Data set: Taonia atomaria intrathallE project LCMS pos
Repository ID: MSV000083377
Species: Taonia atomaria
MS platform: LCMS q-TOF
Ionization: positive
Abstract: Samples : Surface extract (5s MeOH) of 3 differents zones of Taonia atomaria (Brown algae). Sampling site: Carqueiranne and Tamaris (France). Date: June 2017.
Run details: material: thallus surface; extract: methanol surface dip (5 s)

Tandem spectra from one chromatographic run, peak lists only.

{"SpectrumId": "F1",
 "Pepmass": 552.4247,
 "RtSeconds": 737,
 "mzs": [473.3733, 472.3701, 460.3646, 459.3631, 336.2455, 205.1589, 203.1798, 191.1436, 171.1168, 159.1176, 137.1333, 121.1012, 119.0858, 95.0857],
 "intensities": [209, 310, 234, 689, 339, 999, 157, 146, 215, 174, 145, 195, 248, 212]}

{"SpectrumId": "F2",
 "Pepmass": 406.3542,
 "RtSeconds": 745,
 "mzs": [406.3590, 404.3436, 365.3118, 364.3085, 363.3050, 362.2924, 361.2898, 279.2106, 253.1999, 203.1793, 201.1654, 161.1351, 147.1170, 133.1018],
 "intensities": [37, 62, 44, 318, 999, 141, 363, 49, 18, 25, 34, 15, 29, 23]}

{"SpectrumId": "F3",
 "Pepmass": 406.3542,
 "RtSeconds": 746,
 "mzs": [406.3579, 404.3424, 403.3355, 365.3107, 364.3082, 363.3048, 362.2917, 361.2894, 320.2497, 279.2109, 239.1794, 203.1793, 201.1627, 161.1321],
 "intensities": [59, 27, 18, 47, 317, 999, 75, 161, 18, 41, 16, 15, 20, 15]}

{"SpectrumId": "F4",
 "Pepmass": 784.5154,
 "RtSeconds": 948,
 "mzs": [782.5738, 539.2890, 524.4763, 523.4725, 511.2574, 314.2775, 313.2740, 286.2455, 285.2427, 239.2382, 211.2058, 191.0007, 185.0766, 184.0734],
 "intensities": [17, 32, 57, 136, 16, 77, 326, 61, 296, 36, 39, 14, 65, 999]}

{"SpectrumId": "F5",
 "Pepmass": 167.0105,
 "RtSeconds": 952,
 "mzs": [167.0140, 162.0073, 157.0019, 146.0284, 143.9967, 138.9915, 128.9503, 128.0183, 125.9865, 120.9824, 120.0328, 118.0345, 102.9706, 84.9594],
 "intensities": [57, 165, 96, 47, 61, 456, 40, 41, 95, 98, 47, 44, 78, 999]}

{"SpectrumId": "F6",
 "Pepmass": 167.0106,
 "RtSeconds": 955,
 "mzs": [162.0068, 146.9615, 146.0313, 142.9662, 138.9921, 128.9513, 126.9672, 125.9853, 120.9801, 118.0345, 102.9483, 84.9594, 83.9293, 83.0490],
 "intensities": [367, 58, 80, 113, 555, 145, 65, 94, 159, 87, 72, 999, 119, 103]}

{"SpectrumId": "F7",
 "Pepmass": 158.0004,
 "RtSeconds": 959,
 "mzs": [148.0194, 135.9704, 133.9742, 125.0022, 117.9593, 116.9759, 115.9644, 110.9578, 106.9916, 97.0077, 78.9965, 74.9381, 58.0641, 56.9644],
 "intensities": [167, 146, 270, 999, 133, 661, 171, 156, 481, 982, 141, 135, 227, 342]}

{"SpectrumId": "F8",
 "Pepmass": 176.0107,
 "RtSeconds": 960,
 "mzs": [176.0134, 152.9971, 148.0187, 143.0130, 134.9872, 130.0074, 125.0024, 120.0231, 116.9762, 106.9918, 97.0077, 88.9808, 78.9968, 72.9862],
 "intensities": [57, 90, 360, 46, 54, 76, 999, 75, 645, 851, 465, 73, 171, 52]}

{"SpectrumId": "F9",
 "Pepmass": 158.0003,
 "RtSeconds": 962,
 "mzs": [148.0194, 133.9742, 131.9739, 125.0026, 120.0240, 116.9765, 115.9641, 106.9910, 97.0079, 78.9973, 72.9867, 58.0646, 57.0695, 56.9644],
 "intensities": [300, 201, 133, 858, 239, 305, 165, 384, 999, 87, 120, 185, 95, 201]}

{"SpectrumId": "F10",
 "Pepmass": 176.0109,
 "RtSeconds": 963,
 "mzs": [176.0140, 158.0022, 152.9984, 148.0185, 143.0131, 134.9873, 130.0075, 125.0027, 120.0238, 116.9761, 106.9918, 97.0079, 78.9972, 72.9862],
 "intensities": [80, 52, 77, 416, 49, 46, 91, 999, 95, 823, 912, 608, 272, 61]}
